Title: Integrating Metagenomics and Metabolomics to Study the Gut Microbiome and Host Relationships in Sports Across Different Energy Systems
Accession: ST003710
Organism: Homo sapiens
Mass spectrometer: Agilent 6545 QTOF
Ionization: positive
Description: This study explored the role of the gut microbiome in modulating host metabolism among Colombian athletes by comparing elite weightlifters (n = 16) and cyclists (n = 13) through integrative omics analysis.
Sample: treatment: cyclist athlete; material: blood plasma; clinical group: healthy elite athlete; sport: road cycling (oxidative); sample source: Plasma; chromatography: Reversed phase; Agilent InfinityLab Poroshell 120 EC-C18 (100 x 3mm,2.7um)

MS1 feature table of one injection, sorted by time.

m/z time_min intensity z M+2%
1092.669 8.68 3.2e3 - -
586.274 8.68 3.0e3 - -
980.455 8.68 3.0e3 - -
1088.799 8.68 2.4e3 2 -
954.597 8.68 2.0e3 - -
954.159 8.68 1.9e3 3 -
1091.174 8.68 1.3e3 - -
963.493 8.68 1.3e3 - -
980.865 8.68 1.2e3 - -
1073.422 8.70 7.2e3 - -
1073.551 8.70 6.1e3 - -
1073.174 8.70 3.5e3 2 -
980.335 8.70 3.3e3 - -
106.086 8.70 3.2e3 - -
1073.923 8.70 3.1e3 - -
1014.646 8.70 2.5e3 - -
1014.518 8.70 2.3e3 - -
954.378 8.70 2.1e3 - -
538.351 8.70 1.7e3 - -
984.044 8.70 1.3e3 - -
954.710 8.70 1.3e3 - -
983.611 8.70 1.2e3 - -
1073.300 8.71 4.3e3 2 -
1074.052 8.71 2.4e3 - -
994.065 8.71 1.5e3 - -
1092.416 8.71 1.2e3 - -
968.373 8.71 1.2e3 - -
994.170 8.73 1.9e3 - -
75.973 8.73 1.9e3 - -
1096.924 8.73 1.3e3 - -
236.238 8.75 2.2e3 - -
244.264 8.75 1.5e3 - -
984.616 8.75 1.3e3 - -
1097.047 8.75 1.3e3 - -
1090.189 8.76 2.2e3 - -
1073.046 8.76 1.7e3 - -
1096.799 8.76 1.6e3 - -
968.719 8.76 1.3e3 - -
1090.556 8.76 1.3e3 - -
1098.425 8.76 1.2e3 - -
966.277 8.78 4.9e3 3 -
1087.116 8.78 4.8e3 2 -
386.291 8.78 3.5e3 - -
1087.867 8.78 3.2e3 - -
1094.305 8.78 2.5e3 - -
1089.812 8.78 1.9e3 2 -
1085.058 8.78 1.5e3 - -
966.501 8.80 8.0e3 - -
1087.493 8.80 6.5e3 1 -
966.836 8.80 6.0e3 - -
966.390 8.80 5.7e3 3 -
967.163 8.80 2.3e3 - -
952.603 8.80 2.1e3 - -
1094.428 8.80 2.0e3 - -
87.924 8.80 1.8e3 - -
972.717 8.80 1.5e3 - -
1094.677 8.80 1.3e3 - -
1078.173 8.80 1.2e3 - -
1087.742 8.81 4.4e3 - -
1089.934 8.81 2.5e3 2 -
121.040 8.81 2.4e3 - -
93.034 8.81 2.4e3 - -
1094.052 8.81 2.3e3 - -
1071.235 8.81 2.0e3 2 -
952.049 8.81 1.8e3 3 -
1077.924 8.81 1.5e3 - -
116.974 8.81 1.5e3 - -
1094.555 8.81 1.4e3 - -
1077.790 8.81 1.3e3 - -
1070.927 8.83 7.5e3 2 -
1070.804 8.83 3.5e3 - -
1094.179 8.83 2.6e3 - -
952.159 8.83 1.8e3 3 -
1071.105 8.83 1.8e3 2 -
1090.678 8.83 1.2e3 - -
456.332 8.85 4.5e3 - -
952.272 8.85 3.0e3 - -
1071.357 8.85 2.7e3 - -
1090.060 8.85 1.5e3 - -
165.055 8.85 1.2e3 - -
1071.804 8.86 5.2e3 - -
165.164 8.86 3.2e3 - -
207.175 8.86 3.0e3 - -
109.101 8.86 2.5e3 - -
95.086 8.86 2.3e3 - -
189.164 8.86 2.2e3 - -
1078.050 8.86 1.3e3 - -
1071.928 8.88 3.1e3 - -
71.940 8.88 3.1e3 - -
952.712 8.88 2.9e3 - -
450.322 8.88 2.6e3 - -
488.277 8.88 2.5e3 - -
135.116 8.88 1.7e3 - -
121.101 8.88 1.7e3 - -
1058.675 8.88 1.6e3 - -
1083.439 8.88 1.6e3 - -
123.117 8.88 1.4e3 - -
105.070 8.88 1.3e3 - -
133.101 8.88 1.2e3 - -
222.112 8.89 1.2e3 - -
